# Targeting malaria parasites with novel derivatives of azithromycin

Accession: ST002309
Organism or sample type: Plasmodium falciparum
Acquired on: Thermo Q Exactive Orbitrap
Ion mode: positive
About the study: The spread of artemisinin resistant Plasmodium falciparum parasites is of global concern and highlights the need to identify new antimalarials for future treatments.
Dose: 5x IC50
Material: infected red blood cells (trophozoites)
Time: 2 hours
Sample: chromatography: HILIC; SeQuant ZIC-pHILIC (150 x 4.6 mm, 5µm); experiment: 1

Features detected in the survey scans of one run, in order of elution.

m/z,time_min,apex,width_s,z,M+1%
200.577,16.15,2.5e4,8,-,-
277.179,16.16,3.8e4,27,-,-
545.045,16.16,3.1e4,11,-,-
1056.687,16.16,2.9e4,8,-,-
325.160,16.18,3.8e4,12,-,-
628.704,16.18,2.6e4,23,-,-
221.077,16.20,1.9e5,12,1,7
324.059,16.20,1.1e5,12,-,-
185.116,16.20,8.7e4,31,-,-
212.078,16.20,5.6e4,16,-,-
162.076,16.20,3.8e4,15,-,-
398.324,16.20,3.4e4,21,2,66
177.091,16.20,3.1e4,24,-,-
102.055,16.20,2.8e4,19,-,-
217.180,16.20,2.6e4,10,-,-
298.096,16.21,1.7e5,25,-,-
475.203,16.21,1.0e5,12,-,-
453.410,16.21,5.9e4,345,-,-
664.779,16.21,5.5e4,10,-,-
183.065,16.21,5.2e4,30,-,-
302.565,16.21,5.1e4,14,-,-
243.026,16.21,4.8e4,21,-,-
318.202,16.21,3.4e4,5,-,-
124.016,16.21,3.2e4,9,-,-
132.102,16.21,3.0e4,8,-,-
172.133,16.21,2.9e4,11,-,-
215.175,16.21,2.8e4,8,-,-
206.139,16.21,2.8e4,8,-,-
340.420,16.21,2.7e4,7,-,-
200.076,16.23,9.5e4,22,-,-
476.202,16.23,5.4e4,12,-,-
165.055,16.23,5.1e4,30,-,-
310.086,16.23,4.8e4,17,-,-
485.023,16.23,4.2e4,11,-,-
996.665,16.23,4.0e4,4,-,-
277.731,16.23,3.5e4,7,-,-
860.730,16.23,3.4e4,11,-,-
340.804,16.23,3.1e4,25,-,-
136.940,16.25,2.0e5,20,-,-
468.826,16.25,1.1e5,18,-,-
150.027,16.25,7.7e4,37,-,-
762.755,16.25,3.2e4,12,-,-
224.100,16.25,2.9e4,22,-,-
148.097,16.25,2.7e4,16,-,-
143.091,16.25,2.6e4,9,-,-
227.156,16.25,2.6e4,13,-,-
261.037,16.26,5.9e4,16,-,-
682.519,16.26,4.3e4,11,-,-
898.688,16.26,3.7e4,14,-,-
112.051,16.26,2.9e4,7,-,-
212.175,16.26,2.5e4,15,-,-
800.710,16.28,6.6e4,16,-,-
566.803,16.28,6.4e4,17,-,-
528.188,16.28,3.7e4,9,-,-
151.032,16.28,3.0e4,6,-,-
958.624,16.28,2.6e4,12,-,-
370.850,16.29,1.5e5,22,-,-
604.759,16.29,1.0e5,19,-,-
262.151,16.29,6.4e4,19,-,-
354.875,16.29,4.3e4,14,-,-
88.076,16.29,4.2e4,12,-,-
702.735,16.31,7.8e4,15,-,-
452.359,16.31,4.8e4,38,-,-
936.642,16.31,4.5e4,17,-,-
218.150,16.31,4.2e4,15,-,-
784.736,16.31,3.7e4,13,-,-
139.050,16.31,3.4e4,10,-,-
454.848,16.31,3.0e4,12,-,-
274.871,16.31,2.9e4,10,-,-
272.873,16.33,1.8e5,29,-,-
498.402,16.33,4.2e4,15,-,-
588.785,16.33,3.7e4,15,-,-
464.517,16.33,3.3e4,12,-,-
340.294,16.34,5.3e4,12,-,-
362.155,16.34,5.2e4,13,-,-
453.257,16.34,3.6e4,18,-,-
212.068,16.34,3.5e4,18,-,-
300.096,16.34,3.4e4,12,-,-
920.671,16.34,3.0e4,6,-,-
308.075,16.34,2.7e4,10,-,-
234.145,16.36,1.4e5,16,-,-
252.131,16.36,1.0e5,15,-,-
329.004,16.36,9.1e4,17,-,-
502.250,16.36,9.0e4,14,-,-
241.031,16.36,8.6e4,11,-,-
298.993,16.36,6.8e4,18,-,-
508.781,16.36,4.5e4,13,-,-
542.220,16.36,4.4e4,16,-,-
738.622,16.36,3.4e4,5,-,-
742.691,16.36,2.9e4,7,-,-
405.197,16.36,2.6e4,8,-,-
227.145,16.36,2.6e4,12,-,-
273.037,16.37,4.3e4,13,-,-
822.692,16.37,3.8e4,11,-,-
686.760,16.37,3.4e4,14,-,-
90.091,16.37,2.6e4,5,-,-
506.783,16.39,1.8e5,21,-,-
838.668,16.39,7.4e4,16,-,-
204.006,16.39,5.4e4,11,-,-
724.717,16.39,4.2e4,14,-,-
213.178,16.39,2.9e4,8,-,-
333.146,16.41,1.0e5,16,-,-
246.156,16.41,1.0e5,17,-,-
740.692,16.41,8.7e4,16,-,-
876.624,16.41,5.8e4,14,-,-
626.740,16.41,4.1e4,16,-,-
290.145,16.41,3.7e4,10,-,-
410.805,16.41,3.1e4,17,-,-
304.161,16.42,1.5e5,13,1,12
642.716,16.42,9.1e4,21,-,-
309.058,16.42,5.3e4,12,-,-
352.700,16.42,3.9e4,11,2,48
762.673,16.42,3.9e4,17,-,-
974.599,16.42,3.6e4,12,-,-
840.666,16.42,3.4e4,10,-,-
503.254,16.42,3.3e4,12,-,-
233.042,16.42,3.2e4,16,-,-
219.027,16.42,3.1e4,17,-,-
996.578,16.42,2.9e4,13,-,-
408.806,16.44,1.1e5,24,-,-
778.647,16.44,8.2e4,17,-,-
528.765,16.44,7.8e4,22,-,-
898.603,16.44,3.2e4,10,-,-
606.757,16.44,2.9e4,13,-,-
176.894,16.46,9.5e4,37,-,-
490.808,16.46,7.0e4,18,-,-
497.337,16.46,4.0e4,8,-,-
860.648,16.46,3.3e4,15,-,-
644.713,16.46,3.2e4,11,-,-
800.630,16.46,3.0e4,10,-,-
818.599,16.46,2.9e4,8,-,-
546.736,16.47,5.8e4,20,-,-
780.643,16.47,3.6e4,16,-,-
212.129,16.49,4.6e4,19,-,-
265.131,16.49,4.0e4,21,-,-
914.577,16.49,3.9e4,12,-,-
698.544,16.49,3.8e4,8,-,-
1012.556,16.49,3.8e4,13,-,-
340.717,16.49,3.6e4,13,2,31
346.047,16.49,3.5e4,13,-,-
172.133,16.49,3.3e4,8,-,-
131.118,16.49,3.3e4,17,-,-
278.987,16.49,2.9e4,8,-,-
157.074,16.49,2.7e4,61,-,-
642.670,16.49,2.6e4,7,-,-
582.693,16.51,7.3e4,31,-,-
664.696,16.51,5.2e4,22,-,-
816.602,16.51,4.1e4,19,-,-
682.669,16.51,3.3e4,16,-,-
340.830,16.51,2.7e4,14,-,-
157.080,16.52,1.1e5,97,-,-
110.071,16.52,5.9e4,69,-,-
172.985,16.54,9.7e4,17,-,-
718.625,16.54,6.5e4,17,-,-
152.056,16.54,4.7e4,7,-,-
392.831,16.54,4.1e4,20,-,-
341.193,16.54,4.1e4,12,-,-
584.689,16.54,3.4e4,5,-,-
351.751,16.54,3.0e4,13,-,-
116.071,16.54,2.9e4,4,-,-
163.075,16.54,2.7e4,5,-,-
276.155,16.56,6.1e4,16,-,-
212.057,16.56,4.8e4,23,-,-
604.675,16.56,3.5e4,17,-,-
544.739,16.57,1.5e5,28,-,-
680.671,16.57,7.6e4,24,-,-
620.650,16.57,5.9e4,30,-,-
448.762,16.57,5.4e4,17,-,-
702.652,16.57,5.1e4,13,-,-
265.886,16.57,3.7e4,9,-,-
277.731,16.57,3.4e4,5,-,-
854.557,16.57,3.2e4,20,-,-
952.533,16.57,2.8e4,18,-,-
340.804,16.57,2.7e4,8,-,-
163.133,16.57,2.7e4,10,-,-
446.762,16.59,1.7e5,34,-,-
430.787,16.59,1.0e5,35,-,-
312.827,16.59,6.6e4,36,-,-
756.580,16.59,3.8e4,14,-,-
304.248,16.59,3.1e4,24,-,-
550.745,16.59,2.5e4,11,-,-
94.930,16.62,1.0e5,14,-,-
717.466,16.62,5.5e4,18,-,-
566.719,16.62,5.0e4,22,-,-
758.576,16.62,3.1e4,8,-,-
892.512,16.62,3.0e4,19,-,-
720.622,16.62,2.7e4,9,-,-
386.740,16.64,5.4e4,47,-,-
486.716,16.64,2.9e4,18,-,-
227.213,16.65,3.9e4,8,-,-
310.243,16.65,3.2e4,5,-,-
215.175,16.65,2.6e4,5,-,-
348.140,16.67,7.2e4,15,-,-
302.565,16.67,3.8e4,6,-,-
760.578,16.67,2.7e4,9,-,-
484.717,16.69,9.2e4,37,-,-
605.018,16.70,5.9e4,14,-,-
740.605,16.70,3.5e4,13,-,-
622.645,16.70,3.1e4,12,-,-
146.081,16.70,2.9e4,6,-,-
